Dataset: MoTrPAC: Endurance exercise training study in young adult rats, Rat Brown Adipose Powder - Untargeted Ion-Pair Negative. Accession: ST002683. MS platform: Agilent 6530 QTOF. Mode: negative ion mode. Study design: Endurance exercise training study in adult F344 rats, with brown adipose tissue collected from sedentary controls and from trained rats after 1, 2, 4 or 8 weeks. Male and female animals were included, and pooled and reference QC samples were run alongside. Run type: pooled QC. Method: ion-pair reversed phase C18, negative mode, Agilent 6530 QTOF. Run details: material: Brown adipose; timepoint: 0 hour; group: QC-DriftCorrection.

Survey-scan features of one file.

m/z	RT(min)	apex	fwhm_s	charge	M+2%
515.024	13.14	3.8e3	17	-	-
589.034	13.14	3.6e3	32	-	-
469.017	13.14	3.4e3	12	-	-
523.021	13.14	3.3e3	20	-	-
443.013	13.14	2.4e3	12	-	-
433.009	13.14	2.3e3	38	-	-
660.047	13.14	2.3e3	15	-	-
381.004	13.14	2.3e3	36	-	-
642.044	13.14	2.2e3	14	-	-
869.052	13.14	2.2e3	17	-	-
498.289	13.16	4.6e3	6	-	-
591.035	13.16	3.8e3	37	-	-
603.029	13.16	3.3e3	8	-	-
441.005	13.16	3.0e3	9	-	-
421.009	13.16	2.9e3	24	-	-
580.033	13.16	2.3e3	12	-	-
439.006	13.16	2.2e3	6	-	-
829.051	13.16	2.2e3	8	-	-
378.154	13.18	5.5e3	5	-	-
781.046	13.18	3.2e3	23	-	-
375.179	13.18	3.2e3	5	-	-
817.044	13.18	3.0e3	22	-	-
509.016	13.18	2.7e3	6	-	-
536.016	13.18	2.2e3	30	-	-
609.036	13.19	4.2e3	36	-	-
453.012	13.19	3.0e3	48	-	-
525.023	13.19	2.9e3	32	-	-
413.010	13.19	2.5e3	10	-	-
594.028	13.19	2.3e3	11	-	-
646.036	13.19	2.2e3	21	-	-
783.054	13.21	3.3e3	20	-	-
401.003	13.21	2.2e3	31	-	-
618.033	13.21	2.2e3	16	-	-
561.029	13.23	4.4e3	49	-	-
811.044	13.23	2.8e3	28	-	-
541.016	13.23	2.7e3	7	-	-
467.017	13.23	2.6e3	6	-	-
576.033	13.23	2.5e3	46	-	-
527.026	13.24	3.6e3	52	-	-
591.027	13.24	3.6e3	11	-	-
495.018	13.24	2.7e3	15	-	-
733.045	13.26	3.6e3	23	-	-
567.028	13.26	3.6e3	33	-	-
535.022	13.26	3.1e3	24	-	-
489.010	13.26	2.9e3	37	-	-
815.042	13.26	2.8e3	21	-	-
583.032	13.28	5.1e3	34	-	-
517.016	13.28	4.0e3	55	1	-
577.029	13.28	3.8e3	57	1	-
521.019	13.28	3.6e3	27	-	-
539.016	13.28	3.6e3	39	-	-
553.027	13.28	3.4e3	25	1	-
485.015	13.28	3.0e3	39	-	-
829.044	13.28	2.9e3	5	-	-
475.014	13.28	2.8e3	17	-	-
437.009	13.28	2.4e3	27	-	-
645.029	13.29	5.9e3	46	-	-
579.030	13.29	4.7e3	34	-	-
543.029	13.29	4.0e3	34	-	-
667.041	13.29	3.9e3	13	-	-
585.031	13.29	3.5e3	34	-	-
509.021	13.29	3.2e3	22	-	-
521.011	13.29	3.0e3	30	-	-
606.041	13.29	2.4e3	15	-	-
560.034	13.29	2.3e3	33	-	-
581.025	13.31	4.3e3	44	-	-
936.236	13.31	3.9e3	6	-	-
781.038	13.31	3.8e3	6	-	-
813.044	13.31	3.2e3	24	-	-
841.042	13.31	3.1e3	25	-	-
463.009	13.31	3.1e3	31	-	-
642.039	13.31	3.1e3	37	-	-
602.035	13.31	2.5e3	11	-	-
447.014	13.31	2.4e3	42	-	-
239.068	13.31	2.4e3	4	-	-
702.035	13.31	2.3e3	9	-	-
879.060	13.31	2.3e3	20	-	-
859.048	13.31	2.2e3	23	-	-
575.032	13.33	4.3e3	39	-	-
914.195	13.33	4.1e3	7	1	-
531.022	13.33	4.1e3	65	-	-
799.044	13.33	3.8e3	22	-	-
497.022	13.33	3.4e3	26	-	-
501.016	13.33	3.3e3	22	-	-
839.052	13.33	3.0e3	47	-	-
616.035	13.33	3.0e3	42	-	-
720.048	13.33	2.5e3	19	-	-
594.035	13.33	2.5e3	25	-	-
881.054	13.33	2.3e3	39	-	-
449.009	13.33	2.3e3	21	-	-
588.028	13.33	2.2e3	10	-	-
533.024	13.34	4.0e3	15	-	-
607.033	13.34	4.0e3	38	-	-
817.054	13.34	3.6e3	31	-	-
511.019	13.34	3.3e3	23	-	-
280.159	13.34	3.2e3	45	-	-
825.051	13.34	3.0e3	23	-	-
419.005	13.34	2.9e3	27	-	-
853.049	13.34	2.8e3	17	1	-
608.035	13.34	2.7e3	53	-	-
465.010	13.34	2.6e3	27	-	-
467.010	13.34	2.6e3	25	-	-
423.005	13.34	2.4e3	9	-	-
519.025	13.36	5.3e3	37	-	-
659.035	13.36	5.0e3	46	1	-
563.025	13.36	4.4e3	57	-	-
565.023	13.36	4.1e3	28	-	-
513.011	13.36	3.6e3	28	-	-
815.053	13.36	3.6e3	47	-	-
635.036	13.36	3.5e3	22	-	-
614.031	13.36	3.2e3	35	-	-
570.023	13.36	2.6e3	26	-	-
441.008	13.36	2.6e3	17	-	-
534.025	13.36	2.5e3	5	-	-
857.053	13.36	2.5e3	21	-	-
590.036	13.36	2.4e3	13	-	-
766.059	13.36	2.4e3	10	-	-
552.024	13.36	2.3e3	18	-	-
629.033	13.38	5.1e3	41	-	-
703.040	13.38	5.0e3	56	-	-
783.054	13.38	4.6e3	36	-	-
627.028	13.38	4.5e3	69	-	-
797.047	13.38	3.9e3	47	-	-
545.020	13.38	3.9e3	29	1	101
603.030	13.38	3.8e3	15	-	-
559.025	13.38	3.8e3	26	-	-
589.026	13.38	3.7e3	29	-	-
829.057	13.38	3.5e3	32	-	-
833.049	13.38	3.4e3	50	-	-
835.047	13.38	3.4e3	30	-	-
503.016	13.38	3.1e3	29	-	-
491.009	13.38	3.0e3	21	-	-
457.008	13.38	2.6e3	29	-	-
407.001	13.38	2.4e3	20	-	-
562.031	13.38	2.3e3	27	-	-
897.046	13.38	2.2e3	34	-	-
537.020	13.39	5.3e3	49	-	-
625.033	13.39	5.1e3	40	-	-
679.036	13.39	5.1e3	31	-	-
593.026	13.39	5.0e3	32	-	-
639.029	13.39	5.0e3	33	-	-
615.028	13.39	4.9e3	50	-	-
555.015	13.39	4.9e3	32	-	-
649.026	13.39	4.8e3	55	-	-
505.015	13.39	4.7e3	54	1	-
745.033	13.39	4.7e3	24	-	-
585.020	13.39	4.2e3	20	-	-
841.051	13.39	3.1e3	30	1	93
648.036	13.39	3.0e3	48	-	-
475.005	13.39	3.0e3	15	-	-
479.015	13.39	2.9e3	24	-	-
610.033	13.39	2.9e3	54	-	-
477.017	13.39	2.7e3	49	-	-
706.047	13.39	2.7e3	23	-	-
853.059	13.39	2.5e3	29	1	102
867.052	13.39	2.5e3	42	-	-
863.062	13.39	2.5e3	34	-	-
722.045	13.39	2.4e3	22	-	-
459.008	13.39	2.4e3	6	-	-
622.031	13.39	2.3e3	14	-	-
453.005	13.39	2.2e3	26	-	-
633.029	13.41	7.0e3	31	-	-
569.025	13.41	6.5e3	41	-	-
595.026	13.41	5.4e3	48	-	-
657.034	13.41	5.1e3	43	1	-
643.032	13.41	5.1e3	54	-	-
791.044	13.41	4.9e3	45	-	-
667.032	13.41	4.9e3	29	1	-
639.037	13.41	4.7e3	30	-	-
751.041	13.41	4.6e3	52	1	-
777.042	13.41	4.5e3	38	-	-
557.022	13.41	4.0e3	13	-	-
795.047	13.41	3.9e3	42	-	-
553.012	13.41	3.7e3	31	-	-
497.013	13.41	3.5e3	21	-	-
471.010	13.41	3.1e3	20	-	-
628.037	13.41	3.1e3	33	-	-
580.038	13.41	2.9e3	12	-	-
790.054	13.41	2.7e3	39	-	-
584.027	13.41	2.7e3	16	-	-
592.031	13.41	2.7e3	28	-	-
873.055	13.41	2.6e3	42	-	-
618.026	13.41	2.6e3	19	-	-
534.016	13.41	2.3e3	5	-	-
885.060	13.41	2.3e3	42	-	-
443.007	13.41	2.2e3	26	-	-
883.065	13.41	2.2e3	20	-	-
794.056	13.41	2.2e3	13	-	-
564.029	13.41	2.2e3	49	-	-
516.024	13.41	2.2e3	46	-	-
418.998	13.41	2.2e3	20	-	-
587.019	13.43	6.0e3	35	-	-
619.026	13.43	6.0e3	43	-	-
665.034	13.43	5.8e3	45	-	-
709.035	13.43	5.4e3	51	-	-
747.042	13.43	5.0e3	18	-	-
693.038	13.43	4.9e3	30	-	-
773.045	13.43	4.8e3	49	-	-
523.011	13.43	4.6e3	44	-	-
609.032	13.43	4.3e3	15	-	-
